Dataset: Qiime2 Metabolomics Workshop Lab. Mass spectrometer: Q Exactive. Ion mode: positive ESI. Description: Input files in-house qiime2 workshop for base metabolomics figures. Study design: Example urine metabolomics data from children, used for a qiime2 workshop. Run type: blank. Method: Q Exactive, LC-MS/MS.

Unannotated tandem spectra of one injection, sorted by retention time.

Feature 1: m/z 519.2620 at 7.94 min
#m/e | I
307.1080 | 0.12
364.1781 | 0.05
420.2380 | 0.06
519.2581 | 1.00

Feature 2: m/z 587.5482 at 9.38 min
#m/e | I
184.8857 | 0.05
587.5505 | 1.00

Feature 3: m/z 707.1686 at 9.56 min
#m/e | I
223.0632 | 0.05
285.0155 | 0.05
299.0665 | 0.05
300.0620 | 0.04
301.0550 | 0.04
355.0760 | 0.05
356.0679 | 0.03
357.0704 | 0.08
358.0761 | 0.03
373.0994 | 0.06
431.0815 | 0.04
707.1700 | 1.00

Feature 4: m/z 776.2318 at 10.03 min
#m/e | I
223.0634 | 0.48
266.9962 | 0.17
281.0513 | 0.20
285.0089 | 0.25
299.0611 | 0.72
341.0210 | 0.23
355.0705 | 1.00
356.0709 | 0.19
357.0691 | 0.26
359.0312 | 0.46
371.1040 | 0.36
373.0996 | 0.17
429.0890 | 0.28
430.0923 | 0.14

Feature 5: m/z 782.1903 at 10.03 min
#m/e | I
225.0582 | 0.05
281.0496 | 0.06
284.8099 | 0.07
299.0699 | 0.06
343.0200 | 0.05
355.0712 | 0.09
356.0684 | 0.12
357.0724 | 0.16
358.0678 | 0.09
372.1009 | 0.08
373.0963 | 0.06
374.0903 | 0.05
431.0870 | 0.04
782.1893 | 1.00

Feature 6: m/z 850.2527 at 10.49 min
#m/e | I
223.0631 | 0.33
281.0488 | 0.21
285.0090 | 0.14
299.0623 | 0.23
341.0166 | 0.18
355.0692 | 1.00
356.0703 | 0.28
357.0677 | 0.18
359.0271 | 0.31
371.1022 | 0.51
372.1010 | 0.20
373.0988 | 0.12
429.0916 | 0.22
445.1195 | 0.10

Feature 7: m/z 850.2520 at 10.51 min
#m/e | I
223.0636 | 0.22
281.0501 | 0.15
285.0106 | 0.15
299.0625 | 0.19
341.0171 | 0.16
355.0706 | 1.00
356.0710 | 0.29
357.0704 | 0.20
359.0269 | 0.22
371.1011 | 0.32
373.0947 | 0.11
429.0907 | 0.28
430.0870 | 0.13
445.1189 | 0.10

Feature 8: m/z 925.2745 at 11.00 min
#m/e | I
223.0621 | 0.18
281.0519 | 0.14
285.0071 | 0.17
299.0612 | 0.27
341.0192 | 0.16
355.0710 | 1.00
356.0709 | 0.37
357.0691 | 0.19
359.0286 | 0.27
371.1005 | 0.49
372.1025 | 0.16
429.0880 | 0.36
430.0909 | 0.14
445.1215 | 0.16

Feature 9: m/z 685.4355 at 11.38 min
#m/e | I
559.5237 | 0.04
685.4367 | 1.00

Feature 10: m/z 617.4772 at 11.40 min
#m/e | I
393.9681 | 0.03
413.9790 | 0.03
455.9902 | 0.02
475.9945 | 0.04
477.9892 | 0.05
540.0088 | 0.12
558.0145 | 0.05
559.5167 | 1.00
560.5184 | 0.37
561.5181 | 0.07
615.5856 | 0.03

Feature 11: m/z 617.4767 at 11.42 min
#m/e | I
455.9931 | 0.03
476.0005 | 0.04
477.9917 | 0.02
540.0086 | 0.11
558.0168 | 0.05
559.5181 | 1.00
560.5206 | 0.41
561.5200 | 0.05
615.5831 | 0.02

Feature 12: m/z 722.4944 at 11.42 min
#m/e | I
495.2714 | 0.21
496.2666 | 0.05
551.3316 | 0.23
552.3294 | 0.06
607.3917 | 0.24
608.3941 | 0.12
663.4557 | 0.13
664.4717 | 0.12
685.4365 | 1.00
686.4379 | 0.25

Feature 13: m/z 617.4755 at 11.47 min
#m/e | I
333.9483 | 0.13
413.9767 | 0.11
415.9727 | 0.10
455.9982 | 0.15
475.9922 | 0.09
477.9874 | 0.16
540.0070 | 0.82
558.0131 | 0.19
559.5190 | 1.00
560.5214 | 0.28
615.5920 | 0.15

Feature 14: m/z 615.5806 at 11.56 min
#m/e | I
80.9474 | 0.05
82.9453 | 0.06
559.5146 | 0.14
560.5242 | 0.08
615.5804 | 1.00

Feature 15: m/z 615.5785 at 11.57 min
#m/e | I
80.9462 | 0.05
559.5085 | 0.07
560.5193 | 0.07
615.5792 | 1.00
